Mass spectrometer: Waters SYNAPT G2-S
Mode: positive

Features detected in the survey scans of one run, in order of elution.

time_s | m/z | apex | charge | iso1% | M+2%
577 | 838.837 | 2.7e2 | - | - | -
577 | 188.119 | 2.6e2 | - | - | -
577 | 190.135 | 2.4e2 | - | - | -
577 | 437.289 | 2.4e2 | - | - | -
577 | 158.154 | 2.2e2 | - | - | -
577 | 446.808 | 2.2e2 | - | - | -
577 | 214.112 | 2.2e2 | - | - | -
580 | 425.287 | 1.3e3 | - | - | -
580 | 541.120 | 8.2e2 | - | - | -
580 | 220.113 | 7.6e2 | - | - | -
580 | 138.056 | 5.6e2 | - | - | -
580 | 136.022 | 5.1e2 | - | - | -
580 | 361.146 | 4.1e2 | - | - | -
580 | 136.049 | 3.8e2 | - | - | -
580 | 299.111 | 3.5e2 | - | - | -
580 | 253.141 | 3.0e2 | - | - | -
580 | 104.071 | 3.0e2 | - | - | -
580 | 277.105 | 2.9e2 | - | - | -
580 | 427.211 | 2.8e2 | - | - | -
580 | 165.049 | 2.8e2 | - | - | -
580 | 264.928 | 2.4e2 | - | - | -
580 | 228.269 | 2.3e2 | - | - | -
585 | 250.178 | 1.7e3 | - | - | -
585 | 199.181 | 1.2e3 | 1 | 17 | -
585 | 271.153 | 9.6e2 | - | - | -
585 | 236.167 | 8.0e2 | - | - | -
585 | 273.094 | 7.4e2 | - | - | -
585 | 388.850 | 4.6e2 | - | - | -
585 | 200.237 | 4.0e2 | - | - | -
585 | 228.232 | 4.0e2 | - | - | -
585 | 249.146 | 4.0e2 | - | - | -
585 | 207.099 | 3.4e2 | - | - | -
585 | 133.077 | 3.1e2 | - | - | -
585 | 203.066 | 3.0e2 | - | - | -
585 | 259.150 | 2.9e2 | - | - | -
585 | 165.102 | 2.8e2 | - | - | -
585 | 299.148 | 2.4e2 | - | - | -
585 | 122.073 | 2.3e2 | - | - | -
585 | 295.188 | 2.2e2 | - | - | -
585 | 379.915 | 1.6e2 | - | - | -
588 | 231.121 | 6.5e2 | - | - | -
588 | 313.163 | 4.1e2 | - | - | -
588 | 514.873 | 3.7e2 | - | - | -
588 | 251.126 | 3.5e2 | - | - | -
588 | 258.139 | 2.5e2 | - | - | -
588 | 299.184 | 2.4e2 | - | - | -
588 | 179.128 | 2.3e2 | - | - | -
592 | 252.876 | 1.3e3 | - | - | -
592 | 207.111 | 8.8e2 | - | - | -
592 | 317.120 | 8.3e2 | - | - | -
592 | 343.131 | 5.2e2 | - | - | -
592 | 174.939 | 4.5e2 | - | - | -
592 | 545.402 | 4.3e2 | - | - | -
592 | 221.116 | 4.2e2 | - | - | -
592 | 177.114 | 4.1e2 | - | - | -
592 | 164.106 | 4.1e2 | - | - | -
592 | 268.851 | 4.1e2 | - | - | -
592 | 329.194 | 4.0e2 | - | - | -
592 | 456.838 | 3.6e2 | - | - | -
592 | 167.118 | 3.4e2 | - | - | -
592 | 199.094 | 2.8e2 | - | - | -
592 | 162.128 | 2.0e2 | - | - | -
592 | 181.135 | 2.0e2 | - | - | -
596 | 457.349 | 1.0e3 | - | - | -
596 | 566.887 | 7.9e2 | - | - | -
596 | 610.181 | 5.1e2 | - | - | -
596 | 167.080 | 4.9e2 | - | - | -
596 | 389.250 | 2.9e2 | - | - | -
596 | 191.104 | 2.5e2 | - | - | -
596 | 329.230 | 2.5e2 | - | - | -
596 | 326.377 | 2.0e2 | - | - | -
596 | 323.181 | 2.0e2 | - | - | -
596 | 214.253 | 2.0e2 | - | - | -
596 | 174.015 | 1.9e2 | - | - | -
596 | 252.123 | 1.8e2 | - | - | -
596 | 685.433 | 1.7e2 | - | - | -
600 | 274.170 | 6.5e2 | - | - | -
600 | 327.101 | 6.3e2 | - | - | -
600 | 498.901 | 5.9e2 | - | - | -
600 | 261.146 | 4.2e2 | - | - | -
600 | 307.151 | 4.1e2 | - | - | -
600 | 150.128 | 3.6e2 | - | - | -
600 | 361.235 | 3.6e2 | - | - | -
600 | 289.124 | 3.4e2 | - | - | -
600 | 429.243 | 2.7e2 | - | - | -
600 | 173.107 | 1.8e2 | - | - | -
604 | 179.064 | 1.2e3 | - | - | -
604 | 466.319 | 1.1e3 | - | - | -
604 | 379.113 | 7.1e2 | - | - | -
604 | 147.092 | 3.4e2 | - | - | -
604 | 172.112 | 2.9e2 | - | - | -
608 | 137.108 | 9.2e2 | - | - | -
608 | 255.121 | 5.8e2 | - | - | -
608 | 218.156 | 2.6e2 | - | - | -
608 | 257.099 | 2.5e2 | - | - | -
608 | 192.176 | 1.8e2 | - | - | -
608 | 192.112 | 1.8e2 | - | - | -
613 | 350.252 | 4.1e2 | - | - | -
613 | 393.302 | 3.7e2 | - | - | -
613 | 151.099 | 3.0e2 | - | - | -
